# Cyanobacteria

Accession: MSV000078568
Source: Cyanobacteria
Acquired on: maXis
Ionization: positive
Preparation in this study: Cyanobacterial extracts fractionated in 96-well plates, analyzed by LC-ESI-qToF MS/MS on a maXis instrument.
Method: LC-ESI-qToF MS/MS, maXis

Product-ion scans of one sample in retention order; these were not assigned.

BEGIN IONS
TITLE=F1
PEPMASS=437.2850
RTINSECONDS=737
149.023 88
188.988 91
197.148 91
216.188 68
252.884 68
283.168 75
300.973 97
305.186 61
315.107 65
320.856 82
341.210 67
349.191 86
367.068 70
369.214 100
371.163 65
372.164 51
419.871 82
434.300 47
435.273 58
END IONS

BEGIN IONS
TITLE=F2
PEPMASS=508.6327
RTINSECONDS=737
209.035 12
214.121 15
226.955 11
228.131 10
229.236 13
240.263 9
254.286 19
255.289 12
256.268 18
257.315 9
259.083 9
265.963 15
268.257 9
268.289 11
282.311 10
283.325 10
285.292 9
294.941 11
298.311 11
305.997 10
308.337 10
309.113 11
318.792 10
333.221 11
421.218 9
441.311 18
442.318 11
466.019 10
466.495 34
467.512 12
469.326 10
479.889 10
481.525 11
505.541 100
505.820 9
506.551 36
END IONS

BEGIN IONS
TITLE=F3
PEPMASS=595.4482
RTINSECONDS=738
122.094 19
152.144 21
158.085 18
158.965 30
184.885 23
197.973 18
217.117 18
226.953 58
237.989 20
255.925 20
270.281 19
282.317 41
286.314 34
312.312 21
362.936 21
385.371 22
393.077 21
426.252 18
430.920 21
458.944 20
492.542 43
513.236 19
521.568 18
524.587 19
525.285 100
526.287 30
552.703 21
553.451 51
554.453 48
555.444 24
556.462 20
563.852 20
564.386 26
575.426 19
592.379 20
593.365 23
END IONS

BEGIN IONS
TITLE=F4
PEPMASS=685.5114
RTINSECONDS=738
129.987 7
158.964 13
161.018 4
225.046 4
226.949 10
227.951 5
237.222 5
265.986 4
287.126 5
294.934 4
304.918 4
345.232 4
362.922 5
363.166 4
401.933 5
425.874 6
428.234 4
469.940 6
484.389 4
493.149 4
498.906 4
530.341 5
537.918 4
547.103 4
547.224 8
550.978 5
554.918 5
566.906 5
608.359 4
613.367 5
615.053 4
648.935 5
665.494 5
683.432 100
683.577 5
END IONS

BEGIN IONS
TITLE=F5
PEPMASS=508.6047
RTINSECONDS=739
121.099 18
133.085 16
155.067 18
184.109 16
199.047 16
226.949 42
228.230 15
237.047 20
242.248 16
254.287 16
255.287 16
256.265 38
268.295 15
284.299 26
287.153 16
288.058 21
300.973 15
304.998 18
306.136 16
312.323 16
348.861 17
351.184 15
369.875 25
396.933 16
439.225 29
441.296 29
442.309 15
451.788 15
466.497 46
467.496 24
490.483 15
505.251 15
505.543 100
505.900 17
506.301 16
506.547 89
END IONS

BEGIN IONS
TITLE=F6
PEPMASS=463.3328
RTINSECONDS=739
156.077 29
156.943 23
158.963 35
184.107 26
195.060 20
226.952 100
232.972 20
242.243 27
242.290 26
243.119 22
243.948 23
294.941 23
295.027 35
319.112 31
325.062 15
358.272 28
362.924 19
377.152 22
393.208 53
394.208 17
396.430 22
415.192 24
430.906 23
432.267 20
460.241 23
460.467 19
460.766 23
461.192 23
461.294 54
461.399 21
461.800 25
END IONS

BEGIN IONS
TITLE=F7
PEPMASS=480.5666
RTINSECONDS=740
116.117 18
129.986 16
184.896 23
195.121 17
210.121 19
213.149 13
214.118 19
224.112 13
228.228 34
228.278 17
246.234 16
252.159 19
254.278 24
256.264 33
270.281 18
283.274 15
284.295 14
298.306 14
312.315 14
326.333 16
327.070 14
332.182 14
343.901 18
389.247 16
410.213 14
441.300 100
442.305 15
443.682 21
475.864 13
477.215 16
477.299 19
477.345 14
478.228 14
478.282 22
478.546 17
478.782 21
END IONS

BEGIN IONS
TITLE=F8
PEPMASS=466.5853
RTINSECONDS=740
130.129 20
158.963 54
197.981 27
214.258 19
221.925 25
226.952 38
242.251 42
242.283 64
243.282 26
249.270 24
262.866 21
265.963 100
270.313 23
271.315 27
276.175 22
321.187 22
347.138 27
397.171 19
398.103 20
399.196 19
402.072 23
423.380 20
430.919 19
449.747 29
459.421 22
463.270 50
463.299 77
463.345 20
463.776 39
464.302 77
464.355 25
464.773 19
END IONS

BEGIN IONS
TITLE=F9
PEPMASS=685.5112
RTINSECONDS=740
129.986 5
150.126 5
158.961 7
173.058 5
173.079 8
219.179 6
226.952 17
245.112 5
268.944 6
287.163 6
297.276 5
300.283 5
325.065 5
329.247 6
362.922 9
365.152 5
422.856 5
430.914 6
453.927 5
458.943 5
459.468 6
460.817 4
486.928 5
496.291 5
509.267 5
601.287 5
614.334 7
616.327 5
620.419 6
671.555 7
681.363 5
682.576 5
682.649 5
683.360 4
683.432 100
683.588 5
END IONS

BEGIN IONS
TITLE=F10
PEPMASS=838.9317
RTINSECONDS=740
158.961 22
173.073 11
201.014 6
226.951 100
226.991 6
227.952 13
230.986 6
263.951 7
265.960 10
266.970 7
362.923 21
366.953 5
377.217 5
421.258 5
427.333 6
430.913 35
431.914 6
480.813 5
498.899 14
524.878 5
537.902 5
560.925 5
566.892 26
568.951 5
581.475 6
634.873 25
638.181 6
641.181 5
702.860 45
703.849 5
704.873 6
707.451 7
763.741 7
770.853 7
771.481 8
772.499 6
END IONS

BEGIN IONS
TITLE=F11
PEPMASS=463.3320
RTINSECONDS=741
158.964 100
203.073 36
226.948 77
228.233 31
229.145 54
242.283 71
242.985 32
270.313 33
298.001 35
306.149 31
325.058 30
326.879 31
362.926 39
389.224 47
393.214 71
394.208 35
395.210 34
407.200 34
411.234 53
415.178 49
419.322 33
427.230 47
435.392 36
442.158 39
460.300 42
461.150 37
461.297 84
461.407 34
461.461 57
END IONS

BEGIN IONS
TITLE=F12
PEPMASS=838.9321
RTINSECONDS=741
90.976 5
150.126 5
158.964 8
159.972 9
173.081 6
193.003 6
226.951 100
227.951 10
252.874 5
257.072 9
265.961 16
280.158 6
284.717 5
294.942 14
295.974 6
362.926 14
383.411 5
430.911 24
431.911 7
438.950 7
498.903 9
499.893 5
499.942 6
537.910 9
538.913 6
566.893 39
568.897 6
634.875 22
634.944 5
634.988 5
635.874 6
702.862 43
703.870 11
770.846 14
771.476 11
828.818 6
END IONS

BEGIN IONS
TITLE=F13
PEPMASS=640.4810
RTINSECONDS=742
94.066 27
122.094 32
135.007 30
158.007 26
158.964 26
162.999 31
174.112 29
226.950 100
243.119 28
243.945 32
255.221 56
256.233 32
262.096 26
265.768 28
283.264 28
292.114 40
300.976 30
301.104 28
305.968 37
331.175 62
331.305 28
400.282 26
430.909 59
438.867 33
457.265 28
505.877 28
569.310 34
570.310 43
570.353 32
571.316 44
578.825 34
616.702 35
636.699 29
637.467 30
637.910 28
638.400 26
END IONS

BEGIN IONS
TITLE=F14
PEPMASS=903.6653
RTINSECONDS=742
115.037 6
135.004 8
158.968 24
209.041 6
226.950 100
227.952 8
242.285 6
243.084 7
255.226 7
258.078 7
259.919 8
265.968 10
283.263 7
289.146 7
294.940 7
312.354 6
321.862 6
362.927 34
364.943 7
365.068 7
430.914 17
447.905 7
453.138 7
478.734 6
566.892 6
575.277 8
634.875 16
636.893 7
697.837 6
702.861 29
703.887 8
705.891 7
758.542 6
770.850 8
838.847 11
900.622 7
END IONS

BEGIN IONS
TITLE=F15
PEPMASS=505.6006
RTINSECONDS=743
149.128 28
155.072 27
169.193 31
171.072 32
171.135 27
200.955 28
208.113 42
216.129 32
221.990 28
226.966 28
254.292 34
256.269 48
256.297 34
279.210 37
284.304 28
290.207 34
300.985 32
307.164 31
320.867 44
331.184 32
379.921 32
434.970 30
436.237 28
437.237 87
451.248 28
453.775 41
457.271 41
459.228 32
459.307 29
472.269 35
502.333 32
502.384 33
502.498 100
503.420 26
503.493 74
END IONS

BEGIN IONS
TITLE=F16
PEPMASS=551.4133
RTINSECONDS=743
162.948 21
169.081 23
183.098 19
209.035 34
226.284 19
249.113 20
254.283 23
256.259 34
269.309 19
283.114 19
283.319 23
293.245 26
298.311 20
299.322 23
303.142 19
311.062 23
333.145 19
358.189 25
385.216 20
416.985 19
417.973 19
419.243 19
463.500 21
481.261 100
482.267 32
483.256 20
489.312 21
492.553 34
504.251 19
506.550 26
508.540 34
520.829 19
527.984 26
548.585 31
549.382 20
549.578 19
END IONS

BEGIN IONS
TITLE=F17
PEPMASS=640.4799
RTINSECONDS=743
117.874 35
122.094 37
158.967 39
219.021 36
226.952 100
227.954 44
231.102 36
261.005 39
272.143 40
283.260 54
294.941 49
296.225 45
309.330 45
315.051 34
321.941 41
349.996 34
362.943 40
377.137 39
397.235 39
405.147 38
432.907 34
437.185 44
483.291 40
505.946 52
520.608 34
534.493 36
540.407 50
550.894 38
553.302 47
554.323 38
567.311 37
570.297 34
637.258 39
637.504 38
637.946 39
638.670 34
END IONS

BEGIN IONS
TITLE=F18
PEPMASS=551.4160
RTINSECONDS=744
95.090 28
122.100 20
158.960 19
198.001 19
200.127 28
226.251 23
226.947 22
257.107 31
278.283 18
282.328 18
298.359 25
318.157 20
319.130 21
362.928 20
385.297 24
409.179 19
417.732 21
425.218 19
426.207 18
464.505 23
464.547 33
466.543 21
479.205 25
481.267 100
483.226 27
492.547 24
503.317 24
508.536 48
509.551 19
514.288 19
533.573 20
549.309 24
549.357 30
549.410 17
549.453 18
549.849 27
END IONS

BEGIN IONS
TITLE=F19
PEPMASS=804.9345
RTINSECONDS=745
114.078 7
134.022 8
158.963 13
197.976 11
200.076 7
225.112 12
226.951 100
227.966 7
242.921 7
245.106 9
265.963 10
276.934 7
294.972 8
304.978 8
354.887 7
362.927 40
373.183 7
430.914 38
441.916 7
498.901 11
499.908 8
508.595 8
528.849 8
537.534 7
537.903 10
566.886 12
589.929 7
634.880 13
660.183 7
664.952 7
702.872 10
763.859 9
801.425 7
801.712 7
802.089 11
802.436 10
END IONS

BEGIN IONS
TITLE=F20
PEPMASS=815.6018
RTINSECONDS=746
90.982 41
150.128 37
155.092 44
158.962 97
168.182 41
187.059 39
226.949 100
242.924 31
283.265 35
284.808 30
295.940 29
310.886 34
319.144 30
325.055 29
337.141 31
362.927 54
404.899 29
417.233 32
428.956 31
430.917 29
489.836 30
498.906 54
523.594 32
524.820 32
529.037 32
542.908 30
608.880 53
612.145 30
625.964 32
675.642 33
678.956 32
684.073 33
703.309 30
747.430 39
779.019 32
812.634 32
END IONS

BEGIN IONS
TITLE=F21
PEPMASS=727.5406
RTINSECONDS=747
111.040 11
135.002 10
157.141 12
158.962 11
226.951 21
230.117 13
243.950 19
254.983 13
268.955 9
270.985 11
294.945 9
297.153 11
336.926 9
346.790 14
362.930 17
398.851 10
419.977 9
427.992 10
430.918 13
439.280 10
459.887 9
477.173 10
488.894 13
498.899 9
512.138 10
557.349 9
594.859 11
595.879 10
685.438 100
685.582 9
686.435 68
688.338 9
702.133 9
706.500 13
723.510 12
725.496 10
END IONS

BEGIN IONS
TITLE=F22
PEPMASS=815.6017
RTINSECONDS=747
126.928 22
150.125 31
152.127 20
158.965 31
200.951 22
218.932 18
226.949 100
242.927 39
265.965 20
294.931 17
332.045 18
337.142 21
340.945 17
362.924 34
362.992 19
363.914 20
371.171 18
379.917 17
381.909 19
389.849 19
399.209 22
431.933 18
443.960 18
447.910 16
448.816 16
457.296 19
469.910 17
537.910 16
582.869 18
623.597 26
652.870 16
665.028 17
679.792 19
745.500 16
746.903 21
795.569 16
END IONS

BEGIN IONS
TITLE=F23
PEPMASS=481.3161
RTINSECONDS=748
101.060 24
133.088 25
207.958 18
228.248 19
229.236 19
232.128 27
256.273 22
284.294 17
294.183 17
300.963 16
315.150 17
349.203 27
360.407 18
413.206 18
419.231 18
435.247 16
439.292 18
441.297 100
451.230 17
478.294 20
478.351 18
479.253 17
479.326 28
479.496 16
END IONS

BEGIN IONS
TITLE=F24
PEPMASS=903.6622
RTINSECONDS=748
90.976 6
129.991 6
158.959 6
170.960 6
226.951 100
227.005 6
227.962 8
270.000 6
283.272 6
294.937 15
301.167 6
313.238 6
362.925 25
427.247 6
430.918 21
446.420 6
469.927 7
494.557 6
498.906 10
517.265 6
520.902 7
560.892 5
566.890 18
567.894 7
617.961 6
634.875 13
702.868 26
703.876 5
767.828 6
770.856 16
771.860 6
806.886 6
809.884 6
835.835 5
838.842 17
900.529 6
END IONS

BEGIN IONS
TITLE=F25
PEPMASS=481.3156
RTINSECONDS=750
142.154 40
158.964 25
159.964 28
185.075 34
203.911 47
204.983 28
215.106 31
216.916 35
226.956 29
228.089 29
254.285 38
278.100 28
288.159 30
293.180 28
305.161 27
415.198 33
415.234 27
433.327 37
435.384 40
441.299 100
442.306 34
446.768 43
461.248 38
478.224 20
478.501 30
478.531 22
479.220 27
END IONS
